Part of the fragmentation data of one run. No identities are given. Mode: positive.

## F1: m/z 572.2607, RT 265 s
m=126.0196 h=21, m=236.0569 h=36, m=251.1782 h=67, m=319.2392 h=55, m=393.2751 h=25, m=500.2808 h=100, m=501.2821 h=40, m=518.2911 h=77, m=519.2970 h=33, m=520.3033 h=24

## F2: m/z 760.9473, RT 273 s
m=464.2808 h=100, m=465.2855 h=32, m=466.2831 h=7, m=482.2930 h=14, m=486.2646 h=23, m=487.2725 h=6, m=504.2756 h=23, m=505.2769 h=6, m=522.2843 h=53, m=523.2890 h=15

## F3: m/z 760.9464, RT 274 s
m=464.2802 h=100, m=465.2854 h=29, m=466.2829 h=10, m=482.2918 h=13, m=486.2629 h=25, m=487.2704 h=9, m=504.2766 h=23, m=505.2768 h=8, m=522.2849 h=57, m=523.2919 h=18

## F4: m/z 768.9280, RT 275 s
m=339.2656 h=5, m=464.2819 h=100, m=465.2852 h=32, m=466.2831 h=10, m=482.2942 h=7, m=486.2696 h=5, m=502.2309 h=7, m=504.2687 h=8, m=522.2872 h=17, m=523.2937 h=6

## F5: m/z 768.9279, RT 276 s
m=339.2668 h=5, m=464.2826 h=100, m=465.2815 h=28, m=466.2774 h=10, m=482.2912 h=7, m=486.2664 h=7, m=502.2313 h=6, m=504.2787 h=8, m=522.2820 h=15, m=523.2882 h=5

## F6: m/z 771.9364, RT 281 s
m=464.2819 h=100, m=465.2828 h=34, m=466.2838 h=9, m=482.2930 h=9, m=486.2641 h=17, m=487.2682 h=8, m=502.2300 h=9, m=504.2763 h=18, m=522.2859 h=59, m=523.2914 h=16

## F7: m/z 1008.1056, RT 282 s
m=464.2812 h=100, m=465.2860 h=31, m=466.2823 h=12, m=482.2938 h=47, m=483.2897 h=9, m=498.2881 h=8, m=500.2989 h=15, m=522.2862 h=76, m=523.2880 h=22, m=999.6141 h=8

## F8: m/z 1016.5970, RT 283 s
m=462.2667 h=39, m=463.2662 h=11, m=464.2813 h=100, m=465.2861 h=32, m=466.2814 h=11, m=480.2746 h=14, m=482.2913 h=18, m=498.2903 h=7, m=504.2708 h=11, m=522.2853 h=28

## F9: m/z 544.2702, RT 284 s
m=107.0877 h=3, m=126.0123 h=4, m=147.1158 h=5, m=147.9986 h=4, m=510.1753 h=3, m=526.2476 h=11, m=538.2419 h=3, m=541.2484 h=4, m=542.2418 h=4, m=544.2633 h=100

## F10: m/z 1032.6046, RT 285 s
m=464.2802 h=100, m=465.2813 h=43, m=466.2787 h=17, m=480.2811 h=8, m=482.2917 h=17, m=504.2747 h=13, m=522.2849 h=28, m=523.2908 h=11, m=538.2661 h=15, m=544.2557 h=10

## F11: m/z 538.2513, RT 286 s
m=148.0033 h=10, m=395.2507 h=5, m=413.2545 h=6, m=459.3110 h=12, m=460.3080 h=3, m=484.2509 h=6, m=502.2342 h=10, m=520.2368 h=19, m=521.2418 h=6, m=538.2490 h=100

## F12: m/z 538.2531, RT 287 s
m=148.0033 h=19, m=395.2548 h=9, m=413.2589 h=7, m=441.2915 h=6, m=459.2662 h=7, m=459.3106 h=27, m=460.3153 h=8, m=502.2458 h=10, m=520.2399 h=31, m=538.2521 h=100

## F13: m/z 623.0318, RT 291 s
m=393.9696 h=25, m=413.9777 h=15, m=415.9726 h=17, m=455.9852 h=22, m=475.9933 h=22, m=477.9867 h=40, m=540.0062 h=100, m=541.0076 h=12, m=558.0151 h=32, m=623.0322 h=96

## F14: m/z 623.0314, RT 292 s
m=393.9726 h=20, m=413.9792 h=16, m=415.9711 h=16, m=455.9866 h=19, m=475.9931 h=21, m=477.9875 h=37, m=540.0063 h=100, m=541.0061 h=14, m=558.0180 h=37, m=623.0328 h=99

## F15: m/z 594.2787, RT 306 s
m=148.0017 h=11, m=538.2366 h=8, m=554.2643 h=10, m=558.2621 h=19, m=571.2373 h=13, m=573.2402 h=11, m=576.2694 h=19, m=577.2761 h=9, m=578.2802 h=8, m=594.2768 h=100

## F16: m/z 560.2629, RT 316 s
m=142.9353 h=15, m=148.0055 h=68, m=199.1501 h=11, m=227.1801 h=12, m=401.2945 h=14, m=504.3037 h=16, m=526.2931 h=100, m=527.2978 h=30, m=558.2515 h=13, m=560.2622 h=69

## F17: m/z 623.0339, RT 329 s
m=393.9688 h=25, m=413.9749 h=18, m=415.9728 h=13, m=455.9868 h=20, m=475.9930 h=23, m=477.9886 h=39, m=540.0066 h=100, m=541.0068 h=13, m=558.0146 h=32, m=623.0321 h=99

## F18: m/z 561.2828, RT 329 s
m=142.9378 h=100, m=144.9317 h=6, m=148.0039 h=28, m=441.3278 h=17, m=442.3308 h=6, m=506.3282 h=8, m=526.2998 h=10, m=528.3049 h=20, m=561.2807 h=23

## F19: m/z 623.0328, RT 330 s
m=393.9693 h=27, m=413.9757 h=17, m=415.9713 h=19, m=455.9856 h=20, m=475.9941 h=26, m=477.9907 h=38, m=540.0071 h=100, m=541.0123 h=12, m=558.0159 h=33, m=623.0342 h=92

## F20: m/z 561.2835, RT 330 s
m=142.9376 h=100, m=144.9297 h=4, m=148.0025 h=30, m=215.1809 h=4, m=441.3278 h=17, m=442.3347 h=7, m=506.3286 h=5, m=526.2955 h=7, m=528.3086 h=24, m=561.2830 h=22

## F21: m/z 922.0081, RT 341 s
m=135.0006 h=6, m=283.0611 h=5, m=301.1391 h=8, m=457.3276 h=9, m=492.3072 h=6, m=501.0767 h=5, m=544.2693 h=9, m=565.9570 h=8, m=753.1083 h=5, m=922.0209 h=100

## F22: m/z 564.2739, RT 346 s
m=104.1084 h=20, m=142.9357 h=10, m=148.0025 h=14, m=184.0718 h=16, m=507.2482 h=35, m=508.2500 h=7, m=529.3148 h=6, m=562.2458 h=7, m=562.2755 h=8, m=564.2699 h=100

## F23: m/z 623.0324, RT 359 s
m=393.9683 h=21, m=413.9778 h=13, m=415.9743 h=16, m=455.9878 h=18, m=475.9894 h=21, m=477.9875 h=37, m=540.0056 h=100, m=541.0100 h=12, m=558.0175 h=33, m=623.0336 h=76

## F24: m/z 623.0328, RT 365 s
m=331.9460 h=13, m=393.9681 h=24, m=415.9723 h=16, m=455.9850 h=20, m=475.9936 h=28, m=477.9901 h=38, m=540.0078 h=100, m=541.0085 h=14, m=558.0172 h=28, m=623.0335 h=83

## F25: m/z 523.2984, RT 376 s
m=104.1051 h=10, m=124.9965 h=11, m=148.0041 h=25, m=184.0729 h=100, m=223.0606 h=7, m=341.3036 h=7, m=425.3453 h=7, m=443.3401 h=13, m=444.3401 h=7, m=486.2560 h=14

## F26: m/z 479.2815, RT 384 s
m=133.1022 h=11, m=161.0968 h=9, m=161.1300 h=22, m=175.1110 h=11, m=189.1631 h=9, m=245.2291 h=19, m=341.3061 h=25, m=381.3129 h=100, m=382.2646 h=10, m=382.3168 h=21

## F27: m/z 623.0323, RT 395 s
m=331.9530 h=11, m=393.9623 h=19, m=413.9752 h=16, m=415.9651 h=13, m=455.9852 h=21, m=475.9927 h=19, m=477.9868 h=33, m=540.0062 h=100, m=558.0172 h=30, m=623.0308 h=73

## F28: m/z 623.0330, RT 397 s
m=331.9518 h=15, m=393.9684 h=20, m=413.9761 h=15, m=455.9896 h=18, m=475.9946 h=28, m=477.9861 h=36, m=540.0034 h=100, m=541.0021 h=13, m=558.0153 h=34, m=623.0355 h=79

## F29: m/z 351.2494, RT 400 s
m=124.9965 h=18, m=184.0089 h=5, m=184.0722 h=100, m=185.0716 h=9, m=264.2250 h=13, m=264.2660 h=49, m=265.2693 h=10

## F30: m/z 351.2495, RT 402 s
m=107.0823 h=5, m=124.9964 h=14, m=184.0724 h=100, m=185.0753 h=9, m=264.2658 h=66, m=265.2619 h=14, m=309.2059 h=6

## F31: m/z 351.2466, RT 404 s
m=125.0000 h=9, m=184.0717 h=100, m=185.0758 h=8, m=264.2644 h=54, m=265.2714 h=16

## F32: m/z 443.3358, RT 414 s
m=107.0783 h=4, m=123.1179 h=4, m=423.2146 h=6, m=443.3313 h=100

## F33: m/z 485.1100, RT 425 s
m=184.0693 h=4, m=199.0219 h=2, m=225.0544 h=7, m=226.0375 h=3, m=227.0291 h=7, m=228.0415 h=2, m=299.0484 h=2, m=301.0584 h=5, m=358.0688 h=2, m=485.1086 h=100

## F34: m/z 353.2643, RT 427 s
m=124.9976 h=8, m=184.0723 h=100, m=185.0752 h=6, m=264.2671 h=40, m=265.2682 h=10

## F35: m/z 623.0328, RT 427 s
m=331.9502 h=11, m=351.9662 h=10, m=393.9710 h=23, m=415.9741 h=11, m=455.9857 h=22, m=475.9921 h=17, m=477.9840 h=39, m=540.0052 h=100, m=558.0129 h=29, m=623.0330 h=78

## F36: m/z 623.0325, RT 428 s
m=393.9723 h=28, m=413.9713 h=20, m=415.9732 h=11, m=455.9850 h=19, m=475.9906 h=18, m=477.9892 h=43, m=540.0053 h=100, m=540.9989 h=12, m=558.0206 h=31, m=623.0333 h=85

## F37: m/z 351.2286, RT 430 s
m=124.9976 h=11, m=184.0221 h=5, m=184.0730 h=100, m=185.0723 h=6, m=256.2685 h=5, m=264.2659 h=52, m=265.2647 h=7

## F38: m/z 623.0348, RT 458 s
m=331.9526 h=21, m=393.9597 h=26, m=415.9721 h=13, m=455.9778 h=23, m=475.9996 h=19, m=477.9911 h=48, m=540.0059 h=100, m=541.0127 h=17, m=558.0214 h=38, m=623.0317 h=100

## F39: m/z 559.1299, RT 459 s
m=223.0653 h=2, m=224.0664 h=2, m=225.0509 h=2, m=226.0311 h=1, m=227.0349 h=1, m=299.0451 h=1, m=300.0637 h=2, m=355.0623 h=1, m=356.0781 h=1, m=559.1307 h=100

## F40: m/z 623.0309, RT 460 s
m=393.9704 h=36, m=413.9806 h=24, m=415.9660 h=15, m=455.9899 h=17, m=475.9925 h=26, m=477.9869 h=50, m=540.0067 h=96, m=541.0166 h=23, m=558.0209 h=46, m=623.0303 h=100

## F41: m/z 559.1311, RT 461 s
m=135.0002 h=3, m=184.0735 h=2, m=223.0706 h=1, m=226.0274 h=2, m=227.0465 h=3, m=287.0046 h=4, m=305.0180 h=3, m=307.0072 h=2, m=357.0636 h=2, m=559.1285 h=100

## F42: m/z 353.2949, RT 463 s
m=124.9966 h=11, m=184.0223 h=8, m=184.0725 h=100, m=185.0822 h=7, m=264.2676 h=39, m=265.2759 h=8

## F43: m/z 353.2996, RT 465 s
m=184.0713 h=100, m=185.0766 h=11, m=264.2690 h=24

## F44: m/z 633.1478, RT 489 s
m=199.0224 h=1, m=225.0375 h=1, m=225.0634 h=1, m=226.9480 h=1, m=264.2639 h=1, m=299.0582 h=1, m=301.0373 h=1, m=356.0687 h=1, m=357.0653 h=1, m=633.1483 h=100

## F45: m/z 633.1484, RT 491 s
m=158.9608 h=1, m=223.0609 h=1, m=226.9492 h=1, m=264.2625 h=1, m=299.0673 h=1, m=301.0494 h=1, m=356.0664 h=1, m=357.0698 h=1, m=358.0684 h=1, m=633.1483 h=100

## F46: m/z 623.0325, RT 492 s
m=393.9741 h=19, m=413.9706 h=17, m=415.9785 h=9, m=455.9854 h=18, m=475.9865 h=28, m=477.9850 h=44, m=540.0065 h=86, m=541.0097 h=15, m=557.9960 h=30, m=623.0362 h=100

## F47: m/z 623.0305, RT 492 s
m=289.9416 h=19, m=393.9723 h=35, m=415.9661 h=21, m=455.9814 h=27, m=475.9913 h=24, m=477.9922 h=49, m=540.0037 h=100, m=541.0148 h=19, m=558.0155 h=33, m=623.0305 h=98

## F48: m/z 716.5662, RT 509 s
m=184.0725 h=39, m=252.2620 h=19, m=264.2653 h=100, m=265.2713 h=19, m=282.2768 h=13, m=306.2761 h=12, m=506.4884 h=5, m=518.4865 h=11, m=519.4937 h=8, m=536.5018 h=7

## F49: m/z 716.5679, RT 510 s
m=184.0722 h=40, m=252.2661 h=17, m=264.2672 h=100, m=265.2678 h=14, m=266.2800 h=5, m=272.2603 h=5, m=282.2764 h=9, m=306.2760 h=16, m=518.4861 h=8, m=536.5016 h=8

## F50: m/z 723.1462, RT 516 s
m=135.0033 h=10, m=184.0725 h=100, m=200.9556 h=31, m=244.9808 h=15, m=542.4513 h=15, m=542.4915 h=26, m=543.5003 h=10, m=666.4396 h=13, m=666.4774 h=18, m=723.1497 h=14

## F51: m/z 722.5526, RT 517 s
m=135.0031 h=2, m=184.0728 h=17, m=200.9448 h=2, m=226.9531 h=2, m=244.9747 h=2, m=270.9795 h=1, m=312.9674 h=2, m=542.4843 h=3, m=543.4907 h=1, m=722.5533 h=100

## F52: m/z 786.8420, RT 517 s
m=184.0721 h=80, m=200.9550 h=9, m=226.9522 h=17, m=244.9740 h=13, m=270.9775 h=10, m=310.9161 h=13, m=378.9068 h=9, m=446.8951 h=12, m=722.5483 h=100, m=723.5538 h=18

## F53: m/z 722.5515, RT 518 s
m=184.0701 h=2, m=203.0513 h=1, m=542.4909 h=1, m=560.4993 h=1, m=722.5511 h=100

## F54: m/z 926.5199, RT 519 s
m=158.9665 h=7, m=200.9534 h=8, m=226.9453 h=6, m=378.9192 h=6, m=722.5578 h=100, m=723.5474 h=43, m=724.5518 h=14, m=744.4869 h=6, m=744.5424 h=8, m=745.5491 h=11

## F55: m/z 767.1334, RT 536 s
m=135.0036 h=20, m=158.9618 h=23, m=200.9516 h=44, m=226.9527 h=100, m=270.9671 h=11, m=291.9033 h=14, m=326.8947 h=14, m=430.8757 h=13, m=459.2397 h=14, m=767.1370 h=74

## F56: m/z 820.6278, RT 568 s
m=184.0721 h=4, m=216.9202 h=10, m=218.9238 h=6, m=226.9522 h=16, m=310.9240 h=6, m=410.8615 h=3, m=485.3392 h=3, m=570.5165 h=3, m=694.5096 h=3, m=820.6273 h=100

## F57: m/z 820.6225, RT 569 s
m=134.9992 h=3, m=146.9799 h=3, m=158.9628 h=5, m=184.0744 h=3, m=216.9196 h=10, m=226.9449 h=8, m=270.9704 h=3, m=342.8728 h=3, m=352.8979 h=3, m=820.6272 h=100

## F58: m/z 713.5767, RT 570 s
m=200.9507 h=6, m=216.9222 h=8, m=226.9506 h=10, m=317.1424 h=7, m=317.2054 h=100, m=318.1699 h=7, m=318.2085 h=20, m=319.2143 h=6, m=713.5776 h=34

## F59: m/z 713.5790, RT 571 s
m=200.9511 h=8, m=216.9230 h=10, m=226.9500 h=9, m=271.9744 h=5, m=317.2047 h=100, m=318.2098 h=19, m=713.5831 h=41

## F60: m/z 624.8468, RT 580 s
m=158.9636 h=19, m=200.9485 h=8, m=216.9203 h=33, m=218.9226 h=8, m=226.9498 h=52, m=393.9746 h=7, m=477.9801 h=6, m=540.0064 h=9, m=622.0301 h=100, m=623.0290 h=23

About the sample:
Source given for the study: animalia
Acquired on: maXis
Preparation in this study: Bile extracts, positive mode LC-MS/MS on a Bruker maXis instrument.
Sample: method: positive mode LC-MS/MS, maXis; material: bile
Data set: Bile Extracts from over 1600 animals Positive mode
